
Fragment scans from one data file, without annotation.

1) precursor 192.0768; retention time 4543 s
BIG PEAKS: m/z 160.0505	192.0767
